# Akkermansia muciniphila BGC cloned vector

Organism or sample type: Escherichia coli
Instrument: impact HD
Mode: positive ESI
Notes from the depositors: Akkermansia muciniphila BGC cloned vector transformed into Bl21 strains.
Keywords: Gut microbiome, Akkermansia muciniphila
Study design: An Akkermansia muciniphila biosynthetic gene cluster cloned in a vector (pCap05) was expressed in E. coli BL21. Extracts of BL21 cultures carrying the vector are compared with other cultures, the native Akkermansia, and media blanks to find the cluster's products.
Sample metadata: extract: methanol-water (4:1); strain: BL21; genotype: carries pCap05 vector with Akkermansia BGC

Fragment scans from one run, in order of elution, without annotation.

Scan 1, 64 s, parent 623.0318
add_peak(289.945, 4)
add_peak(291.938, 4)
add_peak(331.953, 8)
add_peak(351.959, 6)
add_peak(393.970, 14)
add_peak(413.976, 10)
add_peak(415.973, 11)
add_peak(455.987, 13)
add_peak(457.983, 5)
add_peak(475.995, 15)
add_peak(477.989, 30)
add_peak(478.990, 4)
add_peak(540.006, 75)
add_peak(541.008, 10)
add_peak(558.015, 24)
add_peak(623.031, 100)

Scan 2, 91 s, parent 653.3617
add_peak(84.082, 7)
add_peak(129.068, 5)
add_peak(129.103, 96)
add_peak(130.106, 13)
add_peak(169.133, 25)
add_peak(189.124, 7)
add_peak(197.129, 30)
add_peak(198.131, 4)
add_peak(240.135, 16)
add_peak(268.162, 4)
add_peak(286.177, 59)
add_peak(287.180, 7)
add_peak(325.223, 5)
add_peak(351.166, 9)
add_peak(368.193, 12)
add_peak(414.273, 12)
add_peak(465.245, 16)
add_peak(466.253, 5)
add_peak(536.320, 10)
add_peak(564.313, 31)
add_peak(565.320, 7)
add_peak(653.361, 100)

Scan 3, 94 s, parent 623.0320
add_peak(289.944, 5)
add_peak(331.955, 8)
add_peak(333.950, 4)
add_peak(351.961, 6)
add_peak(353.955, 5)
add_peak(393.971, 17)
add_peak(413.976, 9)
add_peak(415.974, 11)
add_peak(455.988, 14)
add_peak(457.983, 4)
add_peak(475.995, 16)
add_peak(477.990, 30)
add_peak(478.989, 4)
add_peak(540.006, 82)
add_peak(541.008, 10)
add_peak(558.016, 27)
add_peak(559.022, 4)
add_peak(623.032, 100)

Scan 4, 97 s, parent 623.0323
add_peak(287.948, 4)
add_peak(289.943, 4)
add_peak(331.955, 11)
add_peak(351.960, 6)
add_peak(393.971, 16)
add_peak(395.968, 4)
add_peak(413.977, 12)
add_peak(415.976, 12)
add_peak(455.986, 17)
add_peak(457.984, 5)
add_peak(475.993, 18)
add_peak(477.990, 31)
add_peak(478.987, 4)
add_peak(540.006, 86)
add_peak(541.009, 10)
add_peak(558.016, 26)
add_peak(623.032, 100)

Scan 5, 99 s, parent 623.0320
add_peak(125.991, 4)
add_peak(289.945, 5)
add_peak(331.954, 8)
add_peak(333.951, 3)
add_peak(351.960, 7)
add_peak(393.971, 15)
add_peak(395.967, 4)
add_peak(413.977, 10)
add_peak(415.974, 13)
add_peak(455.988, 13)
add_peak(457.986, 4)
add_peak(475.995, 14)
add_peak(477.989, 28)
add_peak(478.990, 4)
add_peak(540.006, 71)
add_peak(541.008, 8)
add_peak(558.016, 25)
add_peak(559.018, 3)
add_peak(623.032, 100)

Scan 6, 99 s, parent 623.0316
add_peak(289.943, 4)
add_peak(331.953, 8)
add_peak(351.961, 6)
add_peak(353.958, 4)
add_peak(393.971, 14)
add_peak(395.967, 4)
add_peak(413.977, 9)
add_peak(415.971, 9)
add_peak(455.987, 13)
add_peak(457.984, 5)
add_peak(475.993, 16)
add_peak(477.989, 28)
add_peak(540.006, 73)
add_peak(541.008, 10)
add_peak(558.017, 27)
add_peak(559.018, 4)
add_peak(623.032, 100)

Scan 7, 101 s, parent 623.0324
add_peak(289.944, 5)
add_peak(331.954, 9)
add_peak(351.961, 6)
add_peak(353.955, 4)
add_peak(393.970, 15)
add_peak(413.978, 10)
add_peak(415.973, 11)
add_peak(455.988, 12)
add_peak(457.984, 5)
add_peak(475.994, 17)
add_peak(477.989, 30)
add_peak(478.987, 5)
add_peak(540.006, 73)
add_peak(541.009, 7)
add_peak(558.016, 27)
add_peak(623.032, 100)

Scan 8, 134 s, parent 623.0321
add_peak(289.943, 5)
add_peak(331.955, 9)
add_peak(351.959, 8)
add_peak(353.956, 4)
add_peak(393.971, 16)
add_peak(413.977, 9)
add_peak(415.974, 9)
add_peak(455.986, 13)
add_peak(457.982, 5)
add_peak(475.994, 15)
add_peak(477.989, 27)
add_peak(540.006, 75)
add_peak(541.007, 8)
add_peak(558.016, 26)
add_peak(623.033, 100)

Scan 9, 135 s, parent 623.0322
add_peak(289.946, 5)
add_peak(331.954, 8)
add_peak(351.960, 5)
add_peak(393.970, 15)
add_peak(413.977, 8)
add_peak(415.973, 8)
add_peak(455.987, 14)
add_peak(457.983, 4)
add_peak(475.994, 17)
add_peak(477.989, 25)
add_peak(540.006, 70)
add_peak(541.008, 9)
add_peak(558.017, 24)
add_peak(623.031, 100)

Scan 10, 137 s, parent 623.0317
add_peak(287.947, 4)
add_peak(289.944, 4)
add_peak(331.955, 8)
add_peak(351.963, 6)
add_peak(393.970, 18)
add_peak(413.975, 9)
add_peak(415.972, 12)
add_peak(455.986, 13)
add_peak(457.985, 4)
add_peak(475.994, 17)
add_peak(477.990, 31)
add_peak(540.005, 77)
add_peak(541.009, 9)
add_peak(558.017, 28)
add_peak(623.032, 100)

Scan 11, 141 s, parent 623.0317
add_peak(289.944, 4)
add_peak(331.953, 7)
add_peak(351.960, 6)
add_peak(353.956, 5)
add_peak(393.971, 16)
add_peak(413.976, 11)
add_peak(415.972, 12)
add_peak(455.987, 13)
add_peak(457.984, 5)
add_peak(475.994, 16)
add_peak(477.990, 29)
add_peak(478.987, 4)
add_peak(540.006, 81)
add_peak(541.009, 8)
add_peak(558.016, 24)
add_peak(623.031, 100)

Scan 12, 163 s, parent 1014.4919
add_peak(245.096, 5)
add_peak(358.180, 5)
add_peak(514.269, 3)
add_peak(549.268, 3)
add_peak(582.327, 5)
add_peak(613.265, 5)
add_peak(646.322, 14)
add_peak(647.327, 5)
add_peak(662.344, 3)
add_peak(698.351, 3)
add_peak(726.351, 10)
add_peak(727.354, 5)
add_peak(783.372, 3)
add_peak(818.442, 3)
add_peak(882.439, 9)
add_peak(883.442, 4)
add_peak(884.445, 3)
add_peak(950.496, 12)
add_peak(951.499, 6)
add_peak(997.470, 6)
add_peak(998.466, 3)
add_peak(1014.492, 100)

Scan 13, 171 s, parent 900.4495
add_peak(245.096, 14)
add_peak(356.128, 3)
add_peak(358.179, 7)
add_peak(369.176, 3)
add_peak(466.231, 3)
add_peak(468.282, 9)
add_peak(469.284, 2)
add_peak(521.273, 2)
add_peak(532.280, 27)
add_peak(533.283, 7)
add_peak(534.281, 2)
add_peak(549.267, 4)
add_peak(613.265, 9)
add_peak(614.268, 3)
add_peak(662.350, 5)
add_peak(698.355, 4)
add_peak(726.349, 13)
add_peak(727.352, 5)
add_peak(783.370, 3)
add_peak(836.451, 15)
add_peak(837.454, 7)
add_peak(900.450, 100)

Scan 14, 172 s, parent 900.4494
add_peak(245.096, 18)
add_peak(356.128, 4)
add_peak(358.179, 8)
add_peak(369.177, 3)
add_peak(468.282, 11)
add_peak(469.288, 3)
add_peak(521.274, 2)
add_peak(532.280, 30)
add_peak(533.284, 8)
add_peak(534.281, 3)
add_peak(549.267, 5)
add_peak(613.265, 9)
add_peak(614.265, 3)
add_peak(662.350, 7)
add_peak(698.354, 5)
add_peak(699.357, 2)
add_peak(726.348, 14)
add_peak(727.352, 5)
add_peak(783.371, 3)
add_peak(836.452, 16)
add_peak(837.453, 7)
add_peak(900.450, 100)

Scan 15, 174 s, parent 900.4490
add_peak(229.155, 70)
add_peak(230.115, 15)
add_peak(230.158, 12)
add_peak(244.130, 15)
add_peak(245.091, 13)
add_peak(245.123, 5)
add_peak(263.141, 6)
add_peak(427.253, 6)
add_peak(468.279, 11)
add_peak(471.258, 8)
add_peak(491.287, 7)
add_peak(532.280, 23)
add_peak(533.283, 12)
add_peak(613.267, 9)
add_peak(614.272, 5)
add_peak(698.357, 7)
add_peak(699.371, 5)
add_peak(726.349, 10)
add_peak(727.347, 5)
add_peak(836.451, 12)
add_peak(837.453, 7)
add_peak(900.448, 100)

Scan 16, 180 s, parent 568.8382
add_peak(70.067, 7)
add_peak(86.098, 2)
add_peak(129.103, 7)
add_peak(133.061, 6)
add_peak(198.125, 3)
add_peak(213.088, 13)
add_peak(226.119, 19)
add_peak(227.121, 2)
add_peak(230.114, 100)
add_peak(231.117, 11)
add_peak(243.137, 3)
add_peak(329.182, 3)
add_peak(339.203, 13)
add_peak(340.205, 3)
add_peak(440.253, 3)
add_peak(468.246, 24)
add_peak(469.249, 6)
add_peak(553.334, 3)
add_peak(567.315, 3)

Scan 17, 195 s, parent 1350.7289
add_peak(155.084, 8)
add_peak(215.139, 10)
add_peak(229.155, 77)
add_peak(230.160, 12)
add_peak(244.131, 11)
add_peak(272.161, 7)
add_peak(302.149, 11)
add_peak(326.209, 9)
add_peak(341.186, 16)
add_peak(376.222, 10)
add_peak(377.228, 8)
add_peak(385.246, 15)
add_peak(437.204, 12)
add_peak(440.248, 13)
add_peak(530.299, 100)
add_peak(531.304, 27)
add_peak(550.287, 17)
add_peak(551.288, 6)
add_peak(581.370, 11)
add_peak(607.313, 18)
add_peak(821.439, 13)
add_peak(934.412, 7)

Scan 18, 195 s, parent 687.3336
add_peak(70.067, 7)
add_peak(167.082, 7)
add_peak(183.150, 3)
add_peak(184.109, 3)
add_peak(185.093, 4)
add_peak(189.087, 4)
add_peak(212.103, 19)
add_peak(217.082, 20)
add_peak(229.155, 100)
add_peak(230.158, 13)
add_peak(288.119, 10)
add_peak(309.146, 6)
add_peak(343.198, 5)
add_peak(419.194, 3)
add_peak(423.223, 3)
add_peak(440.251, 23)
add_peak(441.254, 5)
add_peak(516.209, 4)
add_peak(534.220, 17)
add_peak(535.225, 5)
add_peak(619.277, 4)
add_peak(647.305, 7)

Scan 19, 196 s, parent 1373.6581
add_peak(212.103, 15)
add_peak(229.155, 35)
add_peak(440.251, 91)
add_peak(441.254, 21)
add_peak(534.219, 16)
add_peak(535.221, 5)
add_peak(553.336, 11)
add_peak(619.276, 6)
add_peak(647.305, 12)
add_peak(755.393, 6)
add_peak(821.331, 19)
add_peak(822.336, 8)
add_peak(906.416, 11)
add_peak(916.405, 24)
add_peak(917.409, 10)
add_peak(934.416, 100)
add_peak(935.419, 48)
add_peak(936.421, 14)
add_peak(1086.549, 8)
add_peak(1145.515, 13)
add_peak(1146.510, 8)
add_peak(1373.658, 92)

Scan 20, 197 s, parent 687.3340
add_peak(70.067, 9)
add_peak(167.082, 8)
add_peak(183.149, 6)
add_peak(184.110, 4)
add_peak(189.088, 5)
add_peak(212.104, 18)
add_peak(213.123, 10)
add_peak(217.082, 17)
add_peak(229.156, 100)
add_peak(230.158, 15)
add_peak(244.131, 6)
add_peak(288.120, 8)
add_peak(309.146, 4)
add_peak(343.199, 5)
add_peak(440.251, 18)
add_peak(441.254, 4)
add_peak(516.211, 4)
add_peak(534.220, 16)
add_peak(535.226, 4)
add_peak(619.277, 4)
add_peak(647.303, 6)
add_peak(685.365, 13)

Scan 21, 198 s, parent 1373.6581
add_peak(212.101, 12)
add_peak(229.155, 45)
add_peak(341.179, 10)
add_peak(344.186, 10)
add_peak(440.251, 100)
add_peak(441.255, 19)
add_peak(534.222, 17)
add_peak(553.338, 13)
add_peak(647.305, 19)
add_peak(755.391, 11)
add_peak(790.411, 17)
add_peak(821.336, 23)
add_peak(906.418, 12)
add_peak(916.405, 21)
add_peak(917.411, 12)
add_peak(934.411, 81)
add_peak(935.418, 41)
add_peak(936.422, 11)
add_peak(1026.573, 13)
add_peak(1145.502, 20)
add_peak(1146.517, 12)
add_peak(1373.660, 64)

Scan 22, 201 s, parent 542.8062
add_peak(70.066, 11)
add_peak(119.082, 8)
add_peak(169.134, 16)
add_peak(195.112, 5)
add_peak(197.129, 24)
add_peak(199.109, 5)
add_peak(229.155, 6)
add_peak(230.114, 25)
add_peak(231.117, 4)
add_peak(263.139, 90)
add_peak(264.143, 14)
add_peak(296.197, 26)
add_peak(297.201, 4)
add_peak(298.177, 10)
add_peak(331.161, 12)
add_peak(360.193, 100)
add_peak(361.195, 22)
add_peak(395.265, 8)
add_peak(397.245, 8)
add_peak(430.231, 4)
add_peak(496.314, 5)
add_peak(527.280, 7)

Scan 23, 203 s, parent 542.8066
add_peak(70.067, 14)
add_peak(119.083, 8)
add_peak(126.055, 7)
add_peak(167.119, 6)
add_peak(169.133, 13)
add_peak(183.149, 7)
add_peak(197.128, 23)
add_peak(211.144, 5)
add_peak(229.154, 26)
add_peak(230.113, 28)
add_peak(254.091, 7)
add_peak(263.140, 97)
add_peak(264.143, 18)
add_peak(282.089, 6)
add_peak(296.198, 23)
add_peak(297.196, 5)
add_peak(298.175, 7)
add_peak(331.161, 16)
add_peak(360.193, 100)
add_peak(361.196, 22)
add_peak(395.270, 6)
add_peak(397.248, 6)

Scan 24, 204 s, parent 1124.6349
add_peak(342.181, 10)
add_peak(344.182, 10)
add_peak(455.265, 14)
add_peak(472.239, 9)
add_peak(472.291, 5)
add_peak(574.356, 6)
add_peak(583.324, 42)
add_peak(584.327, 14)
add_peak(585.328, 5)
add_peak(653.404, 8)
add_peak(654.404, 4)
add_peak(682.393, 6)
add_peak(781.461, 51)
add_peak(782.464, 23)
add_peak(783.467, 7)
add_peak(827.428, 10)
add_peak(828.436, 6)
add_peak(880.529, 4)
add_peak(926.498, 100)
add_peak(927.501, 53)
add_peak(928.503, 15)
add_peak(1124.635, 68)

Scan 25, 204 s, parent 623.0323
add_peak(229.156, 5)
add_peak(289.943, 4)
add_peak(331.955, 8)
add_peak(351.961, 7)
add_peak(353.954, 4)
add_peak(393.970, 15)
add_peak(413.978, 10)
add_peak(415.973, 7)
add_peak(455.987, 13)
add_peak(457.981, 5)
add_peak(475.994, 16)
add_peak(477.988, 32)
add_peak(478.986, 3)
add_peak(540.006, 72)
add_peak(541.007, 10)
add_peak(558.017, 25)
add_peak(559.020, 4)
add_peak(623.032, 100)

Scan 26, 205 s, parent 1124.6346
add_peak(342.182, 10)
add_peak(344.183, 11)
add_peak(454.230, 5)
add_peak(455.265, 14)
add_peak(472.239, 9)
add_peak(472.289, 5)
add_peak(555.333, 5)
add_peak(583.324, 48)
add_peak(584.327, 15)
add_peak(653.401, 8)
add_peak(682.388, 6)
add_peak(753.471, 5)
add_peak(781.460, 51)
add_peak(782.464, 24)
add_peak(783.463, 7)
add_peak(827.431, 18)
add_peak(828.435, 9)
add_peak(880.531, 10)
add_peak(926.497, 100)
add_peak(927.501, 53)
add_peak(928.501, 14)
add_peak(1124.634, 62)

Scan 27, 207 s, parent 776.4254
add_peak(197.129, 6)
add_peak(230.114, 12)
add_peak(245.114, 100)
add_peak(246.118, 11)
add_peak(296.197, 10)
add_peak(331.161, 12)
add_peak(342.180, 6)
add_peak(355.161, 6)
add_peak(395.265, 8)
add_peak(430.230, 5)
add_peak(455.267, 9)
add_peak(472.290, 4)
add_peak(496.314, 5)
add_peak(583.324, 32)
add_peak(584.326, 12)
add_peak(608.339, 5)
add_peak(626.351, 11)
add_peak(627.354, 4)
add_peak(707.410, 13)
add_peak(708.408, 7)
add_peak(725.419, 27)
add_peak(726.421, 11)

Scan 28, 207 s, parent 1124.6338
add_peak(244.129, 11)
add_peak(342.183, 15)
add_peak(344.183, 22)
add_peak(345.186, 9)
add_peak(360.195, 7)
add_peak(440.255, 8)
add_peak(455.266, 15)
add_peak(583.322, 48)
add_peak(584.320, 17)
add_peak(653.398, 12)
add_peak(682.390, 7)
add_peak(752.466, 7)
add_peak(781.463, 63)
add_peak(782.460, 27)
add_peak(783.461, 8)
add_peak(827.429, 20)
add_peak(828.435, 10)
add_peak(880.532, 9)
add_peak(926.497, 100)
add_peak(927.498, 54)
add_peak(928.495, 14)
add_peak(1124.637, 72)

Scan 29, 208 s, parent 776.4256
add_peak(70.066, 6)
add_peak(197.130, 6)
add_peak(229.156, 9)
add_peak(230.114, 17)
add_peak(244.129, 5)
add_peak(245.114, 100)
add_peak(246.118, 10)
add_peak(296.197, 11)
add_peak(331.160, 10)
add_peak(342.182, 8)
add_peak(355.160, 6)
add_peak(395.267, 8)
add_peak(455.266, 10)
add_peak(472.288, 5)
add_peak(583.324, 28)
add_peak(584.327, 11)
add_peak(608.340, 5)
add_peak(626.350, 10)
add_peak(707.406, 11)
add_peak(708.409, 7)
add_peak(725.420, 22)
add_peak(726.422, 11)

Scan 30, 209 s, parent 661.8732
add_peak(70.067, 5)
add_peak(86.097, 6)
add_peak(181.096, 5)
add_peak(197.128, 5)
add_peak(199.111, 4)
add_peak(229.154, 10)
add_peak(245.113, 100)
add_peak(246.117, 14)
add_peak(296.197, 7)
add_peak(297.189, 6)
add_peak(298.176, 8)
add_peak(342.183, 6)
add_peak(345.715, 5)
add_peak(355.160, 6)
add_peak(369.251, 5)
add_peak(397.245, 19)
add_peak(427.268, 5)
add_peak(455.266, 13)
add_peak(496.313, 18)
add_peak(497.316, 4)
add_peak(583.321, 19)
add_peak(584.325, 7)
